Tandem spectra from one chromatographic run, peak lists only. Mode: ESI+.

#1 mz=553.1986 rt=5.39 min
mass/charge;height
59.0636;183
208.0334;56
221.0832;77
222.0864;77
223.0690;155
224.0658;97
239.0989;54
266.9995;57
267.9926;92
281.0526;269
282.0478;306
297.0803;105
341.0085;136
342.0278;72
355.0750;310
356.0636;548
371.1072;418
371.1696;67
372.1001;535
430.0821;90
430.9222;72
446.1287;357
477.2563;57
490.9510;115
492.8809;192
493.0564;173
495.2301;212
553.2000;999

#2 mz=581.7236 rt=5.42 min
mass/charge;height
59.0629;23
72.0498;53
88.1137;316
89.1182;14
100.0417;78
266.1410;48
301.1271;45
301.1438;13
302.1479;51
303.1454;103
327.2454;20
536.4319;197
564.4307;624
581.7234;999

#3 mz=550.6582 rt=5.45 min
mass/charge;height
59.0630;114
88.1141;14
133.0928;51
193.0793;51
204.9793;21
211.0976;11
279.1547;37
280.1602;12
377.1400;43
490.2339;49
490.2642;230
492.4677;49
504.5178;50
515.3366;34
533.3572;85
550.6603;999

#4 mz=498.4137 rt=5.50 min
mass/charge;height
137.0953;28
165.0900;661
193.0859;212
211.0974;271
463.3779;999
481.3951;44
498.4164;501

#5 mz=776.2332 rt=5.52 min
mass/charge;height
147.0665;11
207.0313;16
221.0839;9
223.0629;57
266.9980;57
281.0510;153
297.0817;60
341.0169;135
355.0703;343
371.1015;393
389.1096;28
415.0371;25
429.0888;196
445.1200;239
503.1074;153
519.1390;58
725.1700;10
741.1959;188
776.2333;999

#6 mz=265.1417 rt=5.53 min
mass/charge;height
121.0268;21
149.0231;999
191.0719;52
204.9521;37
205.0847;194
223.0975;82
248.9940;68

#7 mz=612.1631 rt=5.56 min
mass/charge;height
73.0492;13
207.0237;50
207.0334;21
223.0615;179
266.9947;69
281.0509;446
297.0777;169
299.0552;27
299.0715;9
341.0114;20
355.0664;402
371.1014;143
373.0707;17
373.0869;24
400.9806;19
457.0039;33
457.0291;20
487.0504;21
487.0791;28
567.8711;15
595.1198;135
595.1528;84
612.1646;999

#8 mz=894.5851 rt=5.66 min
mass/charge;height
327.2916;57
329.2917;40
413.2604;54
413.2843;26
414.2815;70
503.3506;77
503.3780;77
503.3961;18
504.3687;95
504.3912;39
504.4240;32
613.5264;89
614.5044;137
614.5287;261
615.5224;864
616.5270;698
617.5297;855
635.5203;22
653.5109;26
877.5607;609
894.5871;999

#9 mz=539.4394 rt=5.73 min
mass/charge;height
59.0625;277
88.1129;849
261.1048;309
452.4029;95
452.4224;63
495.2882;221
539.4382;999

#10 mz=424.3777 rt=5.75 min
mass/charge;height
88.0799;38
90.0205;38
146.1484;194
149.0247;147
172.0963;999
239.1543;496

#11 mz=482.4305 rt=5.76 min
mass/charge;height
59.0637;271
130.0451;32
177.1097;19
212.1248;166
283.1758;24
441.2910;149
441.3067;60
482.4333;999

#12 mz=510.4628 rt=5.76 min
mass/charge;height
59.0632;177
469.3326;233
493.3659;91
493.4083;23
493.4271;23
493.4537;91
510.4559;999

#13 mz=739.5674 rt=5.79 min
mass/charge;height
129.0992;8
146.9808;14
318.2828;6
349.0053;6
413.2632;18
556.5036;204
567.3305;12
679.4387;14
679.4689;9
679.5057;18
680.4775;27
680.5005;29
680.5246;64
680.5458;9
721.2728;9
739.5673;999

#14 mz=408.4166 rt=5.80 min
mass/charge;height
71.0858;41
113.1315;29
149.0228;999
167.0339;169
261.1479;44
279.1590;124
326.3405;56
391.2851;820
408.4200;216

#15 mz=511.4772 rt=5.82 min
mass/charge;height
59.0625;56
88.1124;253
133.0982;7
184.0741;12
233.0698;17
293.1926;78
293.2114;10
294.2492;10
325.2055;22
325.2219;60
429.2325;19
444.2060;51
451.2811;19
452.4316;32
470.3258;37
475.2848;20
476.2190;95
476.2391;69
494.2430;145
494.4110;62
511.4798;999

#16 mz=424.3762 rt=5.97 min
mass/charge;height
59.0678;74
83.0922;11
89.0606;91
133.0858;40
146.1497;70
172.0921;157
239.1462;96
323.2204;146
407.3334;195
424.3763;999

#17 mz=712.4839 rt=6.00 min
mass/charge;height
102.1274;80
151.1086;12
165.0905;16
193.1606;39
203.1402;6
220.1666;9
221.1509;60
307.1057;13
363.1651;61
363.1864;9
411.2853;10
419.2308;113
425.3257;10
475.2931;117
499.2265;11
555.3005;14
565.4944;21
611.3588;20
611.3864;20
647.4174;11
695.4451;268
710.1953;7
712.4827;999

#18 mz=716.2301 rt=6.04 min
mass/charge;height
184.0730;41
223.0589;16
223.0706;16
237.0783;105
267.0018;62
281.0517;119
297.0861;57
311.1108;14
341.0126;95
341.0280;29
355.0685;265
371.1010;279
429.0909;313
445.1210;202
551.9785;19
571.9222;19
595.9523;19
609.2396;39
612.1605;26
634.3335;50
653.9037;20
655.9583;17
667.1328;20
667.1572;44
667.1879;54
681.1998;120
681.4832;14
716.2266;999

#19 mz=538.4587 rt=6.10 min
mass/charge;height
59.0638;311
177.0593;48
177.0724;14
207.0368;15
223.0629;27
281.0585;69
283.0407;91
328.9671;37
480.2517;174
480.2606;45
505.1138;69
521.5316;234
538.4562;999

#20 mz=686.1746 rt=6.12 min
mass/charge;height
149.0223;49
167.0312;12
205.0860;16
207.0318;31
223.0618;86
265.0252;20
266.9932;52
279.1549;38
281.0511;181
297.0797;62
341.0150;41
355.0689;516
371.0996;326
373.0747;22
391.2796;145
415.0341;12
429.0849;118
447.1099;11
669.1506;38
686.1816;999

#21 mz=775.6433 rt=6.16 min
mass/charge;height
184.0732;188
717.5902;999
775.6415;187

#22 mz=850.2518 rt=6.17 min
mass/charge;height
207.0325;13
221.0835;15
223.0633;38
266.9986;50
281.0513;112
297.0822;43
341.0181;121
355.0701;439
371.1015;348
389.1123;13
415.0368;20
429.0886;178
445.1199;225
463.1320;13
503.1083;69
519.1388;44
577.1269;36
593.1602;13
799.1815;11
815.2133;202
850.2507;999

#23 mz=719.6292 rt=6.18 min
mass/charge;height
184.0733;999
185.0762;328
186.0774;139
701.5818;49
717.2982;29

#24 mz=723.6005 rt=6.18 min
mass/charge;height
510.5158;22
540.5298;122
664.5266;303
706.4646;12
706.4808;6
723.5972;999

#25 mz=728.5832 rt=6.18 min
mass/charge;height
184.0736;196
556.5085;91
680.5043;225
717.5905;999
717.6481;26
728.5742;481

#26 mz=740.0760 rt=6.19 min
mass/charge;height
516.5113;34
556.5051;624
557.5104;155
680.4990;999
681.5005;349
740.0708;190

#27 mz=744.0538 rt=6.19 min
mass/charge;height
477.2973;87
534.5073;105
534.5466;86
714.5043;43
744.0521;999

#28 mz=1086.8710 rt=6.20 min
mass/charge;height
184.0764;201
556.4946;63
680.4817;190
680.5094;85
681.4883;52
717.5682;398
717.6072;708
718.5668;142
718.6255;36
739.5388;144
739.5628;361
739.5908;328
740.5458;90
740.5734;27
740.5996;90
741.6025;36
1086.8773;999

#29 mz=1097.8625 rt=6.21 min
mass/charge;height
556.5082;59
680.4981;160
739.5658;999
740.5783;37
1097.8596;597

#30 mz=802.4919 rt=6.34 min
mass/charge;height
223.9685;24
445.2009;116
463.2065;14
532.2366;178
563.0759;9
579.5236;13
579.5362;11
715.4568;432
802.4958;999

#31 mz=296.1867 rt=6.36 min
mass/charge;height
121.0273;24
149.0226;999
205.0858;198
279.1617;214

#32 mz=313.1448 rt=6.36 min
mass/charge;height
59.0618;24
91.0541;656
121.0294;26
149.0228;999
170.1206;34
205.0865;275
239.0726;95
263.2455;31
295.1918;27
296.2005;82
313.1472;560

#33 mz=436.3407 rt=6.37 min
mass/charge;height
57.0793;25
71.0875;23
149.0221;341
167.0330;72
217.0548;69
261.0383;87
264.9635;22
279.1622;34
354.3832;67
377.1240;82
377.1475;26
391.2821;665
408.4230;27
419.3064;82
419.3340;27
419.3543;114
436.3412;999

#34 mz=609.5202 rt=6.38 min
mass/charge;height
59.0665;163
185.1126;150
217.1433;122
277.2282;230
295.2330;95
309.2365;453
313.1345;49
313.1495;195
331.1749;100
507.4318;249
591.4991;224
592.4594;224
592.4772;134
609.5114;999

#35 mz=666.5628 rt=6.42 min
mass/charge;height
88.1120;143
279.1683;21
551.5068;29
666.5679;999

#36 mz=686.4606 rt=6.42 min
mass/charge;height
113.1312;30
149.0217;257
167.0319;35
185.0795;56
205.0833;71
279.1544;312
285.2350;39
313.2719;27
355.0883;29
391.2834;957
408.3209;59
413.2883;238
427.3095;134
441.3180;261
523.4744;999
537.4865;108
651.4977;42
686.4562;173

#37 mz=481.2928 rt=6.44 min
mass/charge;height
59.0651;49
88.1115;59
168.0041;55
168.9944;82
210.1092;153
327.2888;999
463.2503;249
463.2725;181
463.2965;181
481.2996;254

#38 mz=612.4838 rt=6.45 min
mass/charge;height
163.0767;12
183.1345;102
183.1466;15
195.0911;13
195.1027;22
207.0313;18
223.0872;14
223.1003;17
251.0921;86
269.1067;99
279.1587;85
447.3763;20
457.0180;14
465.3877;136
477.3812;48
477.4064;28
500.2461;49
521.3729;94
539.3909;126
539.4197;70
540.3842;22
549.4474;413
556.3010;22
567.4548;30
577.4312;68
595.4390;23
612.4814;999

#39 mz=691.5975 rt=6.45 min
mass/charge;height
88.1122;32
301.1386;293
413.2659;999
691.5971;275

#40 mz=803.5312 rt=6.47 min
mass/charge;height
413.2633;999
445.2107;23
446.2079;25
533.2542;21
716.4567;131
803.5198;649

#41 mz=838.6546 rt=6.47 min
mass/charge;height
88.1118;43
413.2746;28
579.5315;41
653.5610;59
753.5719;9
838.6482;999

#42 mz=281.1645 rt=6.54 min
mass/charge;height
57.0728;28
65.0371;24
121.0279;32
122.0325;63
123.0327;66
149.0230;510
150.0255;867
151.0277;999
205.0847;32
206.0909;98
207.0891;251
281.1648;283

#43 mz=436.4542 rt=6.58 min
mass/charge;height
71.0872;10
88.1130;6
113.0603;7
149.0222;133
167.0343;19
217.0565;7
261.0450;10
261.1458;12
279.1555;22
354.3708;228
376.1505;5
377.1269;60
378.1432;6
391.2805;177
419.3138;27
419.3357;34
436.4513;999

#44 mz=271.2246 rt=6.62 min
mass/charge;height
99.0792;268
127.9587;61
187.1392;589
197.0722;227
227.0236;243
235.2037;165
253.2153;999

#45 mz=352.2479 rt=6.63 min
mass/charge;height
74.0978;999
86.0961;51
149.0169;27
269.1207;33
279.0901;56
352.2495;525

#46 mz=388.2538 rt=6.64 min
mass/charge;height
71.0863;98
101.0609;30
111.0423;89
111.0508;26
129.0524;425
147.0592;63
241.1811;275
259.1890;152
371.2214;495
371.3145;999

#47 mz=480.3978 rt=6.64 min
mass/charge;height
59.0615;27
88.1116;533
89.1142;180
89.1225;34
90.1170;51
140.1053;21
149.0238;44
165.0900;23
167.9952;181
210.1176;47
223.0579;13
439.3183;37
462.2310;32
480.3949;999

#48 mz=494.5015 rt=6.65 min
mass/charge;height
59.0631;216
88.1097;13
102.1284;253
103.1272;28
103.1324;56
104.1294;14
127.0558;31
167.9897;53
182.1228;28
196.1354;58
277.2093;46
293.1884;12
295.2171;71
309.2403;24
325.2095;12
325.2222;25
407.2129;42
459.2604;44
476.2216;423
476.2417;183
477.1802;30
477.3850;172
494.5055;999

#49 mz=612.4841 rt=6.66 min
mass/charge;height
139.0415;42
183.1372;87
195.1005;141
223.0949;89
251.0946;18
269.0935;10
279.1610;79
297.1656;31
419.3890;13
451.3684;11
457.0124;13
463.3524;13
465.3959;84
477.3871;14
481.3718;16
499.2539;11
500.2377;42
521.3789;11
533.4611;53
539.3879;26
549.4532;376
556.3173;29
567.4193;11
567.4626;157
577.4461;12
595.4468;82
595.4756;43
612.4827;999

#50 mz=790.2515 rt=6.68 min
mass/charge;height
221.0845;10
237.0802;86
266.9799;18
267.0099;18
281.0485;125
297.0749;24
341.0176;87
341.0286;20
355.0699;215
371.1022;230
415.0292;23
415.0530;23
429.0886;152
445.1237;171
503.0970;36
503.1154;73
503.1392;20
519.1389;37
725.1528;24
730.4349;49
730.4734;45
741.1516;12
741.2035;129
741.2346;12
755.2142;62
790.2526;999

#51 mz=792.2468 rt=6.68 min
mass/charge;height
237.0708;32
237.0832;24
238.0741;81
281.0413;79
282.0495;66
282.0561;18
299.0967;18
355.0646;49
356.0589;69
356.0800;74
357.0887;20
371.1046;53
372.1074;56
373.1040;106
429.0949;73
430.1005;11
431.0948;109
446.1401;44
447.1166;47
447.1349;33
504.1024;68
505.1111;124
579.5344;246
651.5234;120
651.5513;13
705.5029;42
743.1899;171
792.2498;999

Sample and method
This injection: material: lipid standards; run type: standard; method: positive mode QTOF
Dataset: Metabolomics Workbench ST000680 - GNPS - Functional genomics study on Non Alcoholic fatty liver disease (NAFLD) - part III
